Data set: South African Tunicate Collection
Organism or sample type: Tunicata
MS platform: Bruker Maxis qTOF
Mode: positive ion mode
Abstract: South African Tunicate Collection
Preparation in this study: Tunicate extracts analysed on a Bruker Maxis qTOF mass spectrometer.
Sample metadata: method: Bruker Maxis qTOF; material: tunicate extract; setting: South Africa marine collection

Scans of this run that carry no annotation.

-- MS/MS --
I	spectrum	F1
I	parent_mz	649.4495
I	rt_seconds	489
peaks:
184.0733 <20>
337.1023 <24>
338.1076 <10>
365.1450 <5>
375.2484 <8>
417.1850 <5>
454.7611 <5>
489.2260 <5>
489.5912 <4>
613.3727 <4>
643.3499 <5>
646.5116 <5>
647.3361 <6>
649.4504 <100>

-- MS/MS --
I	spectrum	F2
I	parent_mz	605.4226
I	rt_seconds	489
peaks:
175.0828 <4>
184.0724 <18>
191.1757 <5>
255.0899 <4>
319.2204 <6>
335.2212 <6>
337.1016 <8>
361.9206 <5>
362.2196 <4>
406.2333 <7>
416.2472 <5>
602.4058 <5>
603.2650 <5>
605.4225 <100>

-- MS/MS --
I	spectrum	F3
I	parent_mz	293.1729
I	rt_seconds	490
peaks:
107.0838 <9>
108.0819 <8>
124.0754 <7>
137.0920 <6>
151.1132 <6>
178.1595 <6>
201.9150 <5>
238.2208 <6>
239.2155 <5>
248.2380 <6>
263.2460 <5>
291.1952 <6>
291.2320 <7>
293.1740 <100>

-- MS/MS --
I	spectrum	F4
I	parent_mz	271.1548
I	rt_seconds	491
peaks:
99.0439 <100>
102.0909 <34>
109.1046 <34>
111.1188 <32>
158.1542 <26>
164.9806 <22>
209.1888 <33>
210.1896 <28>
212.1994 <24>
225.2206 <27>
231.1725 <57>
232.1756 <21>
251.2160 <21>
253.2142 <28>

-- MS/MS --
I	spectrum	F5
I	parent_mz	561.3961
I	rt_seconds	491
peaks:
293.1737 <10>
294.1680 <5>
314.1939 <5>
338.1812 <6>
342.1647 <4>
526.8292 <5>
542.8206 <4>
548.3345 <5>
551.3051 <5>
557.3548 <4>
558.3539 <9>
559.3050 <6>
559.3512 <6>
561.3969 <100>

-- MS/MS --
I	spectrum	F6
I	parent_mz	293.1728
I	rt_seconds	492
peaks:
110.0622 <10>
112.0769 <9>
122.0921 <12>
135.1147 <10>
136.1114 <15>
164.1441 <10>
168.1376 <13>
181.0476 <14>
221.1176 <12>
238.2149 <15>
239.1261 <16>
266.2494 <9>
275.2344 <9>
293.1735 <100>

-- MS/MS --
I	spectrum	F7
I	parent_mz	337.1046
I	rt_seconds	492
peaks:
118.0574 <6>
137.0987 <7>
191.0853 <6>
210.9094 <6>
245.2222 <10>
277.1703 <6>
293.1751 <10>
297.7113 <7>
321.2782 <13>
335.1250 <8>
335.1794 <8>
335.2068 <8>
335.2555 <7>
337.1052 <100>

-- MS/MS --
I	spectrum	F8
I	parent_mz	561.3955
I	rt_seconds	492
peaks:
184.0795 <7>
261.1966 <6>
265.1617 <6>
279.2441 <6>
293.1746 <17>
309.2409 <7>
321.1962 <6>
338.1106 <6>
352.1361 <6>
374.2490 <6>
461.3082 <7>
504.2994 <7>
559.8667 <6>
561.3981 <100>

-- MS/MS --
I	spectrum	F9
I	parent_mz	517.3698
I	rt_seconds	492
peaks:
226.0222 <4>
235.2054 <7>
292.2618 <8>
293.1710 <22>
293.2709 <6>
309.2751 <11>
413.3033 <4>
414.7861 <4>
428.2214 <4>
464.7789 <5>
514.4007 <5>
515.3014 <5>
515.3466 <8>
517.3712 <100>

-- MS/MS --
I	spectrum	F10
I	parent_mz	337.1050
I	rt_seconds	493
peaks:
95.0488 <5>
99.0435 <5>
109.1050 <4>
120.0858 <4>
147.1233 <5>
158.0430 <5>
239.1929 <4>
274.1736 <4>
293.1714 <6>
294.1701 <8>
335.1814 <9>
335.2546 <7>
335.2993 <5>
337.1047 <100>

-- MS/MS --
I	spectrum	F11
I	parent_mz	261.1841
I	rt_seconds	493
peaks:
67.9069 <7>
107.0998 <6>
117.0635 <5>
119.0852 <10>
175.1110 <10>
186.1036 <7>
203.1370 <5>
205.1257 <15>
217.1933 <6>
245.1850 <8>
259.1099 <11>
259.1584 <5>
259.2041 <16>
261.1870 <100>

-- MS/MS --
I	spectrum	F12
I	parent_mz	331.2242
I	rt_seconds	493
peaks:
149.0589 <48>
155.0777 <32>
175.1540 <33>
187.1170 <47>
240.2039 <35>
240.2686 <27>
271.2489 <33>
292.2563 <33>
315.2726 <28>
317.2898 <28>
329.1752 <28>
329.2052 <30>
329.2497 <31>
331.2243 <100>

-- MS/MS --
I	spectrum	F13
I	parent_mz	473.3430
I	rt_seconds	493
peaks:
133.0895 <12>
184.0728 <8>
193.1092 <7>
209.1898 <7>
213.0433 <9>
223.2065 <17>
241.1980 <8>
249.1803 <16>
253.1753 <9>
454.3083 <7>
470.2891 <8>
471.2642 <11>
471.3985 <8>
473.3448 <100>

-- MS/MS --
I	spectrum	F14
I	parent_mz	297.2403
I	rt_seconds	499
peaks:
123.1150 <6>
239.1323 <6>
245.2208 <6>
251.2382 <7>
253.2142 <6>
257.1533 <10>
257.2456 <7>
258.2523 <6>
263.2355 <10>
277.2505 <13>
279.2327 <6>
295.1777 <6>
295.2829 <25>
297.2411 <100>

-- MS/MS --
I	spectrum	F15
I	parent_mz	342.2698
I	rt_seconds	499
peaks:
103.0516 <12>
105.0340 <9>
160.1094 <9>
163.0783 <19>
219.2121 <17>
240.0866 <12>
267.1958 <15>
284.2675 <10>
310.7426 <14>
325.2238 <13>
330.6527 <13>
333.7083 <13>
334.7372 <13>
342.2714 <100>

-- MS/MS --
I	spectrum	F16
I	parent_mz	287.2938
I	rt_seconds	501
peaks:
97.0984 <6>
111.1163 <16>
125.1298 <7>
223.2101 <7>
245.1889 <100>
246.1895 <16>
249.1851 <6>
263.1982 <13>
264.2051 <6>
267.2666 <5>
268.2768 <7>
271.1835 <5>
271.2108 <5>
285.2828 <9>

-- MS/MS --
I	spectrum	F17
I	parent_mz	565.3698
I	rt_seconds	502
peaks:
138.0330 <9>
199.0952 <10>
223.2014 <12>
224.2107 <12>
244.1653 <8>
258.1581 <9>
270.2244 <9>
297.2404 <54>
345.2064 <10>
432.2845 <13>
562.4036 <9>
563.3525 <34>
563.8671 <24>
565.3689 <100>

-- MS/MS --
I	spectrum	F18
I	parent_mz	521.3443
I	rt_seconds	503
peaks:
175.1457 <10>
184.0760 <9>
223.2072 <19>
239.1996 <11>
249.1278 <7>
279.1695 <8>
297.2402 <100>
297.2805 <12>
298.2418 <31>
301.1421 <13>
519.2753 <7>
519.3326 <17>
519.8217 <9>
521.3414 <95>

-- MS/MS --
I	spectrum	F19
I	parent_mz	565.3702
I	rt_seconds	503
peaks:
138.0538 <9>
156.0785 <9>
184.0724 <9>
223.2063 <10>
294.2798 <15>
297.2415 <20>
317.2156 <12>
334.7221 <9>
345.1945 <9>
432.2622 <10>
542.4208 <10>
563.3581 <14>
563.8562 <10>
565.3683 <100>

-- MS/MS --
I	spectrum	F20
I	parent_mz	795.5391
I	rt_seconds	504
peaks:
123.0861 <8>
145.0932 <7>
151.1488 <7>
169.0771 <10>
184.0738 <49>
186.0806 <12>
290.2043 <14>
337.1023 <9>
339.1465 <7>
351.2508 <8>
543.3244 <7>
757.4473 <7>
793.4169 <8>
795.5413 <100>

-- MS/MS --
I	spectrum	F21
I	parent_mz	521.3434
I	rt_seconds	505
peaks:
100.0432 <5>
221.1327 <6>
223.2013 <12>
255.1562 <6>
287.1879 <7>
297.2404 <100>
298.2426 <36>
299.2446 <7>
301.1455 <9>
418.7456 <6>
519.2808 <7>
519.3288 <10>
519.8318 <15>
521.3430 <68>

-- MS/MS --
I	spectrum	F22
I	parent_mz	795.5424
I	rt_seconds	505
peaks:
144.9063 <7>
169.0822 <7>
184.0730 <46>
335.2061 <6>
341.2680 <8>
347.1680 <7>
495.3321 <7>
525.2677 <8>
545.4122 <7>
612.4930 <7>
793.3503 <7>
793.5462 <7>
793.6420 <11>
795.5424 <100>

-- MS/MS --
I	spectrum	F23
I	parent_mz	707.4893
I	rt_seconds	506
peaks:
107.0692 <6>
184.0730 <7>
203.1090 <6>
297.2372 <7>
313.2682 <6>
341.2682 <9>
342.2635 <7>
399.2346 <9>
435.1707 <5>
541.3288 <6>
679.7258 <6>
704.5393 <5>
705.5005 <6>
707.4886 <100>

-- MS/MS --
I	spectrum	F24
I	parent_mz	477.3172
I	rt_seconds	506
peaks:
183.1390 <16>
223.2060 <10>
239.1228 <12>
239.2000 <36>
240.2028 <11>
253.2131 <15>
293.1848 <10>
297.2357 <17>
377.1913 <10>
385.2780 <10>
457.2922 <11>
475.3044 <34>
475.8041 <14>
477.3170 <100>

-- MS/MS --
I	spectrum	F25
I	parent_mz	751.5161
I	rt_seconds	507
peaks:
125.0024 <4>
184.0745 <22>
311.2370 <7>
333.2977 <5>
364.2057 <8>
389.2401 <6>
462.0708 <5>
482.2874 <6>
521.2606 <5>
542.8384 <5>
611.7559 <5>
744.3688 <5>
749.0262 <6>
751.5177 <100>

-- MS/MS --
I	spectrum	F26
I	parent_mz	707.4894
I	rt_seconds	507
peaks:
184.0746 <18>
217.0941 <4>
297.2335 <6>
325.2502 <4>
344.8181 <4>
355.2789 <5>
362.8861 <4>
415.2343 <7>
425.3406 <6>
492.7956 <4>
493.3255 <4>
693.3474 <4>
703.5249 <7>
707.4885 <100>

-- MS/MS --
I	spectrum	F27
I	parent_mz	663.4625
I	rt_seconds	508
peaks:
184.0708 <21>
221.1154 <7>
239.2046 <5>
261.2604 <5>
297.2377 <12>
311.2626 <5>
337.1048 <5>
339.1030 <5>
376.2463 <16>
456.3487 <5>
661.3023 <6>
661.4142 <7>
661.4774 <6>
663.4629 <100>

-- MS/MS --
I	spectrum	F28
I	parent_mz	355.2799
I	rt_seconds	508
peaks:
142.0242 <7>
149.0536 <8>
164.1036 <10>
182.1204 <10>
182.7759 <7>
237.1840 <9>
250.1871 <6>
267.1697 <6>
297.2371 <13>
331.2995 <14>
334.7662 <7>
341.2562 <7>
353.2603 <8>
355.2812 <100>

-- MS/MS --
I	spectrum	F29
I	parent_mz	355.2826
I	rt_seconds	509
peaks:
161.1406 <8>
164.1091 <4>
170.1082 <7>
182.1167 <7>
184.0784 <5>
223.2095 <5>
313.2917 <10>
314.2942 <8>
331.2990 <21>
332.3016 <8>
335.2921 <7>
336.2754 <6>
338.3033 <5>
355.2824 <100>

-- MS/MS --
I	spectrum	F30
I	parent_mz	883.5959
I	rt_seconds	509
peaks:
136.0470 <8>
184.0744 <18>
322.6693 <7>
330.6742 <7>
365.1703 <7>
393.7088 <7>
442.9343 <7>
487.0817 <7>
528.3086 <12>
841.5823 <6>
879.6357 <6>
880.5157 <5>
881.5013 <8>
883.5905 <100>
